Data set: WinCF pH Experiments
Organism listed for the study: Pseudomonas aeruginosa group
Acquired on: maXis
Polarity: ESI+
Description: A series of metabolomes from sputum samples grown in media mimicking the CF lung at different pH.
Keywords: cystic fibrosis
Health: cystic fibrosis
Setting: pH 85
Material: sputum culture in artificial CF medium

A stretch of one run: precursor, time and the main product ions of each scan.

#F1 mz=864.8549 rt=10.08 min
'482.5302': 100
'483.5344': 47
'538.5980': 15
'484.5305': 10
'511.5682': 9
'260.1629': 9
'605.5581': 8
'467.5373': 8
'480.5204': 7
'512.5625': 7
'482.5871': 7
'481.5234': 7
'510.5601': 7
'383.3336': 6
'386.2849': 6
'524.5765': 6
'862.6345': 6
'356.9671': 6
'158.0938': 5
'264.2780': 5
'283.0413': 5
'240.1512': 5
'258.2740': 5
'269.1342': 5
'339.2888': 5
'819.6285': 5
'309.6777': 5
'725.5930': 5

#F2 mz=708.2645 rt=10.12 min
'667.2383': 100
'669.2338': 63
'184.0738': 46
'668.2485': 36
'482.5311': 31
'510.5629': 23
'670.2441': 22
'261.1652': 14
'706.6359': 13
'433.1270': 12
'671.2414': 10
'181.8319': 10
'61.9251': 9
'428.4785': 9
'670.3961': 9
'609.7493': 9
'685.2467': 9
'426.4706': 9
'449.7535': 9
'457.0844': 9
'598.0164': 9
'367.0300': 8
'185.0761': 8
'366.1204': 8
'146.9816': 8
'205.1408': 8
'330.2724': 8
'401.3702': 8

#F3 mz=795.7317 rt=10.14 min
'260.1649': 100
'261.1702': 44
'510.5617': 21
'314.2118': 15
'184.0736': 12
'482.5332': 12
'262.1724': 10
'286.1871': 10
'537.6041': 7
'175.0612': 6
'288.1963': 6
'792.5671': 6
'658.5132': 6
'466.5262': 6
'511.5628': 6
'483.5321': 5
'616.4182': 5
'725.5392': 5
'185.1329': 5
'289.2005': 5
'260.2569': 5
'290.1647': 5
'317.1691': 5
'467.5296': 5
'740.4913': 4
'273.1893': 4
'479.3194': 4
'487.3383': 4

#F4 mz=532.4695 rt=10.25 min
'532.4701': 100
'262.2499': 45
'529.3688': 28
'490.3571': 18
'135.0036': 18
'175.1110': 18
'197.0734': 17
'366.1353': 17
'530.4516': 17
'288.1195': 17
'381.2627': 17
'300.2114': 16
'398.1586': 16
'449.2094': 16
'496.2642': 16
'530.5057': 16
'264.2740': 15
'270.3251': 15
'273.2580': 15
'206.9381': 15
'301.1420': 15
'484.4153': 15
'46.9735': 14
'290.2524': 14
'353.1421': 14
'529.4129': 14
'234.0810': 14
'258.0775': 14

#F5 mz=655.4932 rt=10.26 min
'655.4940': 100
'260.1648': 41
'317.2101': 21
'261.1673': 18
'373.2361': 16
'124.0856': 15
'259.1520': 11
'358.3503': 11
'653.5356': 10
'264.2703': 10
'286.1900': 10
'482.5354': 9
'319.2389': 9
'396.4240': 9
'49.9819': 9
'268.3064': 9
'318.2217': 9
'400.2166': 9
'157.9287': 9
'174.1578': 8
'261.2205': 8
'385.1624': 8
'639.8875': 8
'340.3145': 8
'639.6160': 8
'287.2267': 8
'560.5664': 8
'123.0979': 7

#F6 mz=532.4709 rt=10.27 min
'532.4688': 100
'262.2473': 36
'530.5224': 29
'124.0857': 26
'530.4922': 24
'280.7217': 23
'250.2551': 23
'220.1358': 21
'284.2966': 20
'181.0824': 19
'260.1642': 19
'386.3844': 18
'163.0099': 18
'408.0968': 18
'163.1089': 17
'135.0038': 16
'256.2706': 16
'201.9817': 15
'215.1770': 15
'282.2798': 15
'130.1610': 15
'280.2657': 15
'223.8913': 15
'239.1264': 15
'149.0737': 14
'170.9566': 14
'264.2697': 14
'269.0558': 14

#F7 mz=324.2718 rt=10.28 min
'324.2729': 100
'99.0137': 13
'286.3114': 10
'145.1273': 8
'114.9090': 8
'282.3159': 8
'112.0421': 8
'125.0974': 8
'176.1387': 7
'128.0538': 7
'286.1732': 7
'280.2889': 7
'100.0897': 6
'146.0264': 6
'116.0497': 6
'89.0790': 6
'240.1911': 6
'318.3707': 6
'110.0981': 6
'112.0189': 6
'124.0834': 6
'215.7576': 6
'206.8414': 5
'185.0898': 5
'224.1442': 5
'151.0778': 5
'211.1257': 5
'91.8829': 5

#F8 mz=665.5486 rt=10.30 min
'283.2642': 100
'309.2790': 94
'310.2778': 52
'281.2480': 41
'284.2667': 25
'275.2039': 22
'127.0950': 20
'260.1646': 19
'482.5259': 17
'510.5611': 15
'111.0826': 15
'396.4318': 14
'252.2747': 14
'663.6099': 14
'227.2018': 13
'349.1385': 13
'662.5661': 13
'261.1718': 12
'283.2283': 12
'381.3189': 12
'472.3886': 12
'482.6634': 12
'264.2648': 12
'373.2445': 12
'297.2592': 12
'305.1606': 12
'260.1930': 12
'269.2546': 12

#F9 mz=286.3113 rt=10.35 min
'175.0626': 100
'186.0551': 43
'176.0686': 21
'146.0606': 14
'189.0771': 13
'188.0702': 13
'202.0885': 12
'174.0545': 8
'175.0891': 8
'148.0712': 6
'147.0708': 6
'201.1321': 4
'228.1104': 4
'94.0697': 4

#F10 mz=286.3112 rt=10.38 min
'175.0630': 100
'188.0708': 26
'186.0563': 23
'146.0614': 19
'147.0652': 8
'176.0673': 8
'133.0523': 7
'202.0848': 6
'241.1808': 6
'189.0773': 6
'134.0953': 4
'107.0986': 4
'156.0830': 4

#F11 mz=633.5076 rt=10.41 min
'633.5053': 100
'631.4913': 82
'321.2375': 39
'317.2101': 26
'630.4731': 22
'319.2216': 22
'433.4169': 19
'264.2702': 19
'631.6481': 18
'375.3176': 18
'630.5570': 17
'145.1058': 17
'231.2165': 16
'435.4254': 16
'110.0752': 16
'153.1273': 16
'212.1234': 16
'140.0857': 15
'310.3111': 15
'98.0754': 15
'375.2516': 15
'252.1096': 14
'374.2401': 14
'631.4322': 14
'510.5547': 14
'629.5416': 14
'97.0760': 14
'135.0824': 14

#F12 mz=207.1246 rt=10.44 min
'150.0667': 100
'106.0623': 37
'148.0892': 34
'149.0710': 26
'166.0975': 21
'118.0690': 20
'149.0954': 19
'189.1136': 18
'147.0925': 16
'122.0722': 15
'107.0574': 15
'108.0882': 15
'97.0797': 14
'105.8763': 14
'119.0646': 14
'138.0999': 14
'188.1281': 14
'134.0906': 14
'124.0390': 13
'117.0624': 13
'124.0876': 13
'125.0883': 13
'123.0933': 13
'101.1339': 9
'139.8409': 7
'151.0727': 7
'120.0802': 5

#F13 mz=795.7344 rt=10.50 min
'260.1654': 100
'261.1685': 24
'258.1465': 10
'494.5678': 6
'262.1675': 4
'495.5699': 4

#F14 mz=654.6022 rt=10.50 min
'283.2647': 100
'297.2801': 97
'654.6042': 83
'269.2474': 42
'260.1664': 33
'284.2635': 24
'337.2664': 24
'311.2913': 23
'560.5750': 23
'282.2821': 20
'128.1188': 20
'153.1294': 18
'495.5722': 18
'296.2642': 17
'255.2295': 17
'285.2622': 17
'283.3284': 17
'245.2259': 16
'113.0943': 16
'124.0965': 16
'181.0767': 15
'209.1143': 15
'243.2130': 15
'271.2509': 15
'540.6021': 15
'111.1160': 15
'264.7623': 15
'157.0779': 14

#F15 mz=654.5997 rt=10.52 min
'283.2633': 100
'297.2786': 49
'284.2654': 38
'311.2941': 36
'494.5714': 23
'260.1668': 23
'312.2925': 22
'337.2702': 20
'339.2902': 18
'261.1797': 18
'255.2343': 17
'375.2444': 15
'402.2831': 15
'140.8749': 15
'353.2736': 15
'382.3822': 14
'394.3293': 14
'651.6163': 14
'269.2482': 14
'398.3697': 14
'511.5743': 13
'163.1115': 13
'217.1028': 13
'235.0159': 13
'338.2752': 13
'652.5798': 13
'122.1185': 13
'639.6010': 13

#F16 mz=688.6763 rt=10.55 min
'309.2811': 100
'688.6708': 56
'494.5769': 38
'686.6629': 29
'133.0869': 28
'686.6188': 25
'631.4850': 25
'510.5685': 21
'194.1284': 19
'281.2884': 18
'252.1066': 18
'369.3993': 18
'264.2715': 17
'351.1697': 17
'511.5836': 17
'388.3408': 16
'450.4417': 16
'495.5637': 16
'592.5710': 16
'352.1837': 16
'685.6256': 16
'246.1394': 15
'284.2599': 15
'429.3273': 15
'539.5980': 15
'311.2959': 15
'149.1442': 15
'617.2487': 15

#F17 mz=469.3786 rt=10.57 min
'467.5368': 100
'466.5327': 68
'287.1714': 30
'244.2683': 17
'469.3776': 14
'107.9685': 14
'207.2073': 14
'233.2245': 12
'268.3030': 12
'357.0943': 12
'181.0448': 12
'205.1978': 12
'283.1814': 11
'123.1205': 11
'211.2036': 11
'281.2413': 11
'199.0823': 11
'223.2046': 11
'153.1664': 10
'265.1767': 10
'135.0800': 10
'111.1202': 10
'131.1310': 10
'288.1772': 10
'343.2321': 10
'466.4388': 9
'109.1054': 9
'242.2816': 9

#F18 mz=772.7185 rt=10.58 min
'494.5673': 100
'495.5666': 52
'197.0095': 14
'628.5406': 14
'184.0749': 14
'496.5752': 11
'260.1664': 11
'769.6863': 10
'482.5366': 8
'356.8690': 8
'180.0059': 8
'510.5633': 8
'494.7493': 7
'770.6841': 7
'485.5410': 7
'288.2028': 7
'627.5462': 7
'442.9128': 7
'511.5844': 7
'629.5458': 7
'770.2752': 7
'178.9939': 7
'205.0925': 7
'207.1186': 7
'161.1120': 6
'144.0826': 6
'271.0973': 6
'158.9619': 6

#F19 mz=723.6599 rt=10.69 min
'495.5682': 100
'723.6577': 93
'482.5189': 89
'494.5648': 78
'666.4860': 75
'260.1628': 69
'579.5209': 66
'511.5710': 56
'720.5833': 54
'131.0717': 45
'285.2486': 43
'290.1847': 43
'279.2543': 42
'311.2249': 42
'482.5603': 42
'381.1967': 40
'424.2997': 40
'657.5059': 40
'175.1531': 39
'629.3206': 39
'510.6045': 38
'510.5561': 37
'441.3783': 34
'512.5132': 34
'190.0932': 33
'141.1343': 33
'327.1798': 33
'464.2898': 33

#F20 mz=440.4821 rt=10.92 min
'440.4860': 100
'240.2695': 26
'244.2598': 22
'268.3005': 19
'438.5086': 18
'272.2963': 17
'422.4761': 15
'202.2167': 15
'254.2853': 14
'155.0788': 13
'423.4774': 13
'99.9880': 11
'90.9781': 11
'184.2117': 11
'216.2301': 11
'226.2508': 11
'259.1581': 10
'137.1345': 10
'187.0771': 10
'219.0251': 9
'176.0699': 9
'198.2183': 9
'207.0269': 9
'233.1970': 9
'243.0581': 9
'300.2047': 9
'149.1342': 8
'246.2667': 8

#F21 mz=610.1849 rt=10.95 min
'355.0686': 100
'418.9912': 34
'357.0663': 31
'239.0947': 29
'356.0694': 29
'300.0594': 26
'371.1009': 26
'419.9998': 25
'607.5903': 19
'266.9996': 18
'281.0514': 18
'285.0110': 18
'221.0858': 18
'282.0527': 18
'536.6047': 17
'299.0595': 16
'141.0872': 16
'573.4897': 16
'227.1868': 15
'466.0568': 15
'167.0629': 15
'263.2446': 14
'220.2153': 13
'575.5126': 13
'84.8731': 13
'302.0607': 13
'357.1282': 13
'268.9872': 12

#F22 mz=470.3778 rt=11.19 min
'470.3782': 100
'467.5386': 24
'468.5131': 22
'197.1215': 17
'95.0867': 16
'269.0431': 15
'99.9723': 14
'159.0024': 14
'287.1744': 12
'244.2843': 12
'449.3120': 12
'333.2165': 11
'261.2011': 11
'296.3297': 11
'191.1010': 11
'353.3374': 11
'176.0967': 10
'235.1992': 10
'453.1924': 10
'465.2083': 10
'226.9655': 10
'274.1270': 10
'463.1399': 9
'466.8733': 9
'269.2029': 9
'356.2166': 9
'389.3444': 9
'344.2278': 8

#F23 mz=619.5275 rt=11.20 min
'619.5253': 100
'264.2680': 54
'617.4216': 23
'560.5151': 20
'127.1266': 19
'269.2582': 17
'409.3147': 17
'292.2332': 17
'600.6404': 16
'269.3072': 15
'124.0924': 15
'617.5767': 15
'210.1076': 15
'252.2638': 15
'313.1744': 15
'371.2163': 14
'604.9105': 14
'125.0730': 14
'341.2358': 14
'253.2630': 13
'310.3077': 13
'324.3394': 13
'423.3924': 13
'558.0143': 13
'617.5126': 13
'540.0153': 12
'604.6075': 12
'133.0774': 12

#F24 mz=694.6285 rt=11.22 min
'694.6285': 100
'412.3800': 22
'309.2768': 17
'311.2941': 16
'560.5027': 13
'692.6000': 12
'494.5613': 12
'440.4137': 10
'298.2586': 10
'487.2110': 10
'482.5201': 10
'355.0612': 10
'538.5925': 9
'561.5279': 9
'165.1179': 9
'174.1052': 9
'497.5496': 9
'144.0826': 8
'510.5480': 8
'417.2584': 8
'292.2976': 8
'221.1335': 8
'260.1740': 8
'261.1748': 8
'311.3374': 8
'338.3004': 8
'511.5621': 8
'200.0820': 7

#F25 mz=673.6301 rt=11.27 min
'673.6309': 100
'265.2786': 30
'670.6161': 29
'671.5580': 29
'671.6122': 27
'495.5823': 25
'312.2949': 24
'666.6332': 21
'97.0641': 20
'219.1190': 20
'279.2676': 19
'284.2736': 19
'165.1662': 19
'256.8239': 18
'448.3755': 18
'670.5540': 17
'503.4768': 17
'255.1225': 17
'671.5250': 17
'368.1614': 16
'217.1579': 16
'511.5551': 16
'264.2660': 16
'318.7282': 16
'338.3402': 16
'339.1963': 16
'360.2522': 16
'494.5253': 16

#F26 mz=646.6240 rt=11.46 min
'264.2686': 100
'282.2804': 36
'177.1133': 23
'124.0858': 16
'252.2627': 14
'98.9848': 13
'643.5234': 13
'644.6204': 13
'380.0724': 12
'121.1056': 12
'149.0202': 12
'562.5536': 12
'344.3413': 11
'643.2954': 11
'302.3024': 11
'605.3055': 11
'319.2221': 11
'150.1044': 10
'266.8755': 10
'125.0817': 10
'419.3195': 10
'577.5383': 10
'178.1306': 10
'643.5756': 10
'137.0694': 10
'149.1365': 10
'233.0757': 9
'406.2874': 9

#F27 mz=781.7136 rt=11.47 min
'260.1649': 100
'288.1976': 42
'261.1694': 40
'779.5592': 23
'494.5324': 20
'290.1769': 18
'723.4985': 17
'286.1769': 12
'258.1467': 11
'162.9978': 10
'184.0764': 10
'133.0890': 9
'146.9842': 9
'204.0462': 9
'510.5687': 9
'539.7309': 9
'148.0076': 9
'220.1297': 9
'287.2365': 9
'288.2267': 8
'396.3524': 8
'164.0723': 8
'495.5403': 8
'508.5869': 8
'175.9607': 8
'439.4057': 8
'80.8778': 8
'779.6857': 8

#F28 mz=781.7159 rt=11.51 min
'260.1649': 100
'261.1671': 24
'779.5601': 15
'258.1496': 14
'510.5606': 13
'184.0751': 12
'288.1942': 12
'779.6843': 11
'289.2046': 10
'286.1823': 9
'146.9807': 9
'599.5117': 8
'511.5613': 8
'723.4963': 8
'592.3753': 8
'201.0838': 7
'589.4809': 7
'312.9909': 6
'467.2408': 6
'641.6113': 6
'246.1460': 6
'538.6031': 6
'111.0781': 6
'212.0909': 6
'285.1711': 6
'639.4775': 6
'105.0756': 6
'121.0682': 6

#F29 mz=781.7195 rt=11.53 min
'260.1657': 100
'261.1706': 28
'184.0711': 24
'494.5303': 16
'158.9628': 15
'494.5626': 14
'779.6832': 14
'216.9228': 14
'286.1801': 13
'575.5217': 13
'510.5543': 12
'589.4706': 12
'288.1938': 11
'95.9627': 9
'645.5399': 9
'522.5887': 8
'573.4825': 8
'200.1297': 8
'723.4839': 8
'152.1521': 8
'193.0068': 8
'765.5872': 8
'373.2634': 8
'723.1871': 8
'482.5494': 8
'231.1224': 7
'258.2789': 7
'166.0514': 7

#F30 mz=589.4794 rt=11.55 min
'589.4762': 100
'586.5978': 30
'337.1497': 19
'585.7334': 16
'285.2791': 15
'132.1048': 15
'380.2934': 15
'135.1169': 14
'313.2730': 14
'152.0859': 13
'528.4168': 13
'492.5211': 12
'217.0879': 12
'327.0400': 12
'339.2882': 12
'587.5610': 12
'252.2261': 12
'510.5647': 12
'276.1542': 11
'549.4582': 11
'266.2848': 11
'342.1354': 11
'370.2167': 11
'129.0543': 11
'586.5302': 11
'124.0877': 11
'232.2056': 11
'587.4708': 11

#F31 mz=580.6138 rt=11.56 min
'520.5825': 100
'264.2656': 63
'538.5833': 31
'521.5800': 31
'159.0697': 28
'296.3348': 27
'219.1458': 25
'578.5344': 22
'296.3051': 21
'260.1621': 20
'258.2757': 19
'142.0119': 19
'97.1013': 18
'166.1642': 18
'232.1420': 18
'522.5298': 18
'252.8673': 18
'282.3199': 18
'177.1160': 18
'249.1889': 18
'263.2574': 18
'320.2564': 18
'449.2309': 18
'184.1686': 17
'282.2814': 17
'95.0865': 16
'315.3133': 16
'577.6054': 16

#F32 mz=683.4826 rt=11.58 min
'615.4938': 100
'616.4995': 39
'359.0296': 27
'283.2572': 18
'617.5159': 16
'357.0818': 15
'508.5835': 14
'615.5740': 13
'239.0903': 12
'325.2090': 11
'311.2887': 10
'313.2541': 9
'429.0908': 9
'616.5856': 9
'615.6090': 9
'328.3279': 9
'356.0644': 8
'412.3111': 8
'201.1573': 8
'282.2787': 8
'402.3462': 8
'432.0778': 8
'555.4520': 8
'115.0772': 8
'193.0039': 8
'294.2112': 8
'307.1426': 8
'615.1846': 8

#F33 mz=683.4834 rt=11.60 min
'615.4959': 100
'616.5045': 43
'429.0901': 17
'617.5031': 16
'341.0373': 13
'182.1190': 11
'312.2979': 11
'133.0877': 10
'430.0990': 10
'283.2604': 10
'369.3570': 10
'264.2699': 10
'297.2779': 10
'525.5927': 10
'109.1013': 9
'152.0836': 9
'225.0498': 9
'429.1252': 9
'618.5068': 9
'84.8859': 9
'285.0109': 9
'351.2924': 9
'606.9651': 9
'311.2921': 9
'282.3359': 9
'221.0816': 8
'274.1695': 8
'615.6029': 8

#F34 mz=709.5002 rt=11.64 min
'641.5122': 100
'642.5158': 47
'255.2335': 21
'283.2660': 17
'645.5446': 15
'256.2324': 14
'311.2974': 14
'309.2767': 13
'233.2277': 12
'643.5317': 11
'90.9820': 10
'327.2416': 9
'466.3446': 9
'643.5500': 9
'258.2504': 8
'285.2711': 8
'326.2284': 8
'511.5652': 8
'68.9493': 8
'301.2771': 8
'519.5493': 8
'288.2010': 7
'342.3306': 7
'561.5739': 7
'284.2682': 7
'568.5339': 7
'706.6165': 7
'539.4774': 7

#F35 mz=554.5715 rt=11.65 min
'554.5653': 100
'264.2701': 69
'492.5492': 41
'493.5507': 35
'535.5585': 28
'265.2628': 19
'534.5687': 18
'552.6100': 18
'254.2838': 17
'539.5652': 16
'296.3328': 15
'511.5810': 15
'127.0928': 14
'494.5710': 14
'242.7486': 14
'135.1147': 14
'121.8923': 14
'265.2966': 13
'552.6690': 13
'279.2914': 13
'286.1842': 13
'366.3794': 13
'518.5702': 13
'138.0300': 12
'158.1136': 12
'98.9849': 12
'183.0591': 12
'536.6832': 12

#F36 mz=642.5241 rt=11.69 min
'341.3047': 100
'339.2928': 96
'284.2670': 56
'361.2667': 52
'360.2903': 41
'574.5089': 41
'343.3188': 39
'283.2654': 38
'250.1112': 37
'640.6304': 36
'264.2675': 35
'252.2729': 33
'311.2905': 31
'605.5486': 30
'622.5999': 30
'232.1046': 29
'240.2699': 29
'508.5951': 28
'297.2867': 27
'115.0789': 26
'640.4134': 26
'255.2249': 26
'287.1880': 25
'341.3586': 24
'303.0412': 24
'338.3428': 24
'425.3061': 24
'124.0850': 23

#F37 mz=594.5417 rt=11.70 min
'312.2883': 100
'338.3081': 39
'313.2965': 32
'264.2692': 26
'330.2972': 25
'311.2902': 14
'576.5928': 14
'282.3123': 13
'338.3501': 13
'314.2258': 12
'213.2238': 11
'334.3001': 11
'469.5542': 10
'557.6118': 10
'482.5256': 10
'92.0731': 10
'255.2583': 10
'262.2542': 10
'460.3093': 9
'177.1337': 9
'284.2950': 9
'111.0443': 9
'587.2135': 9
'125.1278': 9
'260.1596': 9
'310.3128': 9
'340.3089': 9
'331.2900': 8

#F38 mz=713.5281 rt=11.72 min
'645.5403': 100
'646.5441': 50
'647.5443': 24
'711.6055': 22
'575.4930': 21
'644.5259': 19
'576.5118': 19
'304.2779': 16
'137.1107': 15
'643.5500': 15
'710.5786': 14
'120.9870': 14
'142.1606': 14
'589.4788': 14
'643.5147': 14
'118.0815': 13
'205.1001': 13
'531.4714': 13
'463.3937': 13
'514.5117': 12
'590.4985': 12
'647.6409': 12
'235.2313': 12
'239.2327': 12
'698.5259': 12
'496.5461': 12
'273.0305': 12
'333.1782': 12

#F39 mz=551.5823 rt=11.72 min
'492.5485': 100
'268.2997': 34
'254.2823': 31
'548.6158': 28
'282.3151': 27
'549.6186': 22
'492.6017': 20
'493.5523': 19
'510.5589': 19
'267.2699': 16
'255.2838': 14
'536.5773': 13
'280.7137': 12
'379.2150': 11
'534.5707': 11
'240.9915': 10
'274.1780': 10
'518.5640': 10
'463.7489': 10
'264.2700': 9
'265.2727': 9
'93.1213': 9
'283.2772': 9
'200.1177': 9
'255.3060': 9
'252.2727': 9
'253.2647': 9
'364.1363': 9

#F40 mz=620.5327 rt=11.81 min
'618.5948': 100
'620.5298': 55
'264.2686': 51
'339.2889': 44
'338.3050': 39
'283.2641': 32
'165.1636': 30
'296.3388': 29
'356.3177': 26
'282.3121': 23
'282.2749': 23
'617.5239': 22
'520.6495': 21
'617.6226': 21
'149.1024': 20
'296.3628': 18
'433.3178': 18
'511.5055': 17
'173.0181': 16
'255.2355': 16
'247.2073': 16
'295.1219': 16
'225.2222': 15
'609.5372': 15
'123.1130': 14
'267.3298': 14
'608.4825': 14
'224.2359': 14

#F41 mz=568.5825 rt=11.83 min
'568.5780': 100
'264.2662': 25
'282.2754': 13
'312.3306': 13
'520.5894': 11
'455.4960': 11
'283.2645': 10
'293.1280': 10
'339.3759': 10
'266.2749': 10
'285.2991': 10
'260.1760': 10
'275.1375': 10
'506.5704': 10
'311.2936': 10
'565.5027': 10
'258.1414': 9
'454.5038': 9
'506.6175': 9
'284.3263': 9
'121.1011': 9
'338.3660': 9
'401.2306': 9
'565.5551': 9
'298.3099': 9
'286.3039': 9
'310.1389': 8
'343.3348': 8

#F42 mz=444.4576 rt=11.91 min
'444.4543': 100
'136.0891': 11
'133.0913': 10
'177.1265': 9
'175.0375': 9
'344.2454': 8
'375.0822': 8
'392.3655': 7
'429.2936': 7
'197.1155': 7
'223.0086': 7
'268.2997': 7
'107.9664': 6
'352.6532': 6
'343.2725': 6
'195.1002': 6
'410.7187': 6
'147.1142': 6
'293.1043': 6
'401.4100': 6
'235.0829': 5
'220.8765': 5
'396.2653': 5
'373.3058': 5
'442.9085': 4
'377.2643': 4
'398.3930': 4
'399.2385': 4

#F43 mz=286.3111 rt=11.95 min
'175.0633': 100
'186.0547': 47
'188.0711': 30
'176.0684': 26
'146.0553': 23
'147.0639': 20
'189.0800': 10
'200.0687': 10
'200.1058': 8
'176.1068': 8
'239.0553': 8
'187.0667': 7
'124.1209': 7
'171.1227': 7
'240.1260': 7
'132.0453': 6
'135.0983': 6
'162.0530': 6
'174.0553': 6
'204.1313': 6
'146.0854': 6
'159.0621': 6
'202.0845': 6
'130.0687': 6
'129.0700': 6
'187.1287': 5
'146.8587': 5
'267.1871': 5

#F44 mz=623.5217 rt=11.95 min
'623.5229': 100
'540.0114': 34
'621.5241': 26
'264.2664': 25
'282.2784': 22
'282.2487': 19
'253.1423': 13
'328.3100': 13
'140.0831': 13
'280.2452': 13
'510.5642': 13
'537.7191': 13
'121.0596': 12
'283.3158': 12
'327.2411': 12
'332.1968': 12
'367.3383': 11
'137.1089': 11
'471.1855': 11
'256.2956': 11
'359.3325': 11
'271.7225': 11
'455.5343': 11
'170.0920': 10
'250.9490': 10
'206.9783': 10
'260.1670': 10
'296.3323': 10

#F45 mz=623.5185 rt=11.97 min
'623.5224': 100
'264.2674': 38
'282.3030': 31
'620.5870': 25
'282.2865': 23
'620.6340': 22
'265.2765': 21
'621.5952': 19
'266.2776': 16
'522.6132': 15
'281.2703': 15
'565.8994': 15
'260.1713': 15
'231.1368': 14
'301.1459': 14
'268.2988': 14
'439.4959': 13
'508.5912': 13
'172.0700': 12
'455.4948': 12
'511.5630': 12
'375.1310': 12
'465.5317': 12
'492.5652': 12
'211.2028': 12
'226.9493': 12
'555.3007': 12
'358.4353': 12

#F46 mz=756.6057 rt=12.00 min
'184.0730': 100
'688.6189': 73
'689.6222': 43
'619.5192': 23
'117.0879': 21
'691.5211': 20
'754.5973': 20
'522.5955': 16
'306.2786': 15
'455.4864': 13
'754.6683': 12
'525.2124': 12
'301.1453': 12
'260.1589': 12
'588.5829': 12
'622.4716': 12
'79.0733': 11
'204.0626': 11
'264.2670': 11
'162.9991': 11
'450.2581': 11
'621.0095': 11
'690.6105': 11
'561.5480': 11
'344.2480': 10
'261.1676': 10
'162.0741': 10
'172.0987': 10

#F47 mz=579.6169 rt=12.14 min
'520.5791': 100
'282.3148': 94
'521.5822': 54
'522.5900': 35
'523.6113': 22
'296.3299': 20
'577.5516': 18
'145.1007': 18
'576.5336': 17
'297.3372': 16
'314.0402': 16
'148.9837': 15
'183.1717': 15
'136.0797': 14
'257.1459': 14
'283.3164': 14
'244.2619': 14
'388.2654': 14
'177.0497': 14
'454.4977': 14
'521.9933': 14
'175.1479': 13
'337.1677': 13
'195.0556': 13
'341.2445': 13
'456.5190': 13
'531.3998': 13
'562.5013': 13

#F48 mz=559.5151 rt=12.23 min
'559.5119': 100
'557.5693': 19
'133.0909': 19
'124.0918': 18
'107.9722': 18
'556.5653': 18
'152.0830': 18
'221.1447': 17
'267.1247': 16
'158.9615': 16
'151.1382': 15
'123.0775': 14
'299.3057': 14
'301.2035': 14
'282.2713': 14
'181.0843': 14
'513.4307': 13
'341.1681': 13
'336.7473': 13
'449.2885': 12
'218.9127': 12
'518.4520': 12
'421.3110': 12
'472.3284': 12
'512.3817': 12
'250.0549': 11
'333.1495': 11
'540.4822': 11

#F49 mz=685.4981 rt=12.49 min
'617.5122': 100
'618.5148': 56
'313.2682': 22
'617.5858': 17
'683.7138': 15
'591.5249': 12
'375.2571': 11
'225.2134': 11
'619.5222': 10
'164.0085': 10
'603.5409': 10
'302.2331': 10
'309.2958': 10
'358.2481': 10
'347.2279': 9
'617.2966': 9
'618.6082': 9
'263.2443': 9
'264.2773': 9
'614.1448': 8
'285.9071': 8
'260.1541': 8
'177.1185': 8
'317.2081': 8
'620.5109': 8
'624.6472': 8
'272.0535': 8
'515.5058': 8

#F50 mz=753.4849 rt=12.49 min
'617.5104': 100
'618.5155': 44
'128.1593': 19
'158.9592': 18
'260.1686': 17
'522.5962': 17
'413.2643': 16
'451.3987': 15
'288.1972': 15
'134.0238': 14
'404.2423': 14
'538.5905': 14
'131.0877': 13
'246.1481': 13
'90.9762': 13
'375.2513': 13
'124.0832': 12
'206.1383': 12
'339.1196': 12
'523.6023': 12
'156.9832': 12
'107.0697': 12
'524.6171': 12
'177.1079': 12
'562.6287': 12
'293.1552': 11
'296.2502': 11
'640.1981': 11

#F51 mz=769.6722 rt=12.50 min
'260.1646': 100
'769.6774': 18
'261.1696': 17
'213.0011': 14
'267.0851': 12
'522.5938': 12
'109.0720': 9
'124.0877': 9
'180.0057': 9
'194.9890': 9
'510.2928': 9
'672.9973': 9
'347.2908': 8
'643.5341': 8
'249.2609': 8
'262.1700': 8
'166.0949': 8
'260.2054': 8
'404.2663': 7
'496.5532': 7
'644.5106': 7
'148.9850': 7
'239.0921': 7
'157.1252': 7
'175.0321': 7
'269.1923': 7
'508.5432': 7
'617.5137': 7
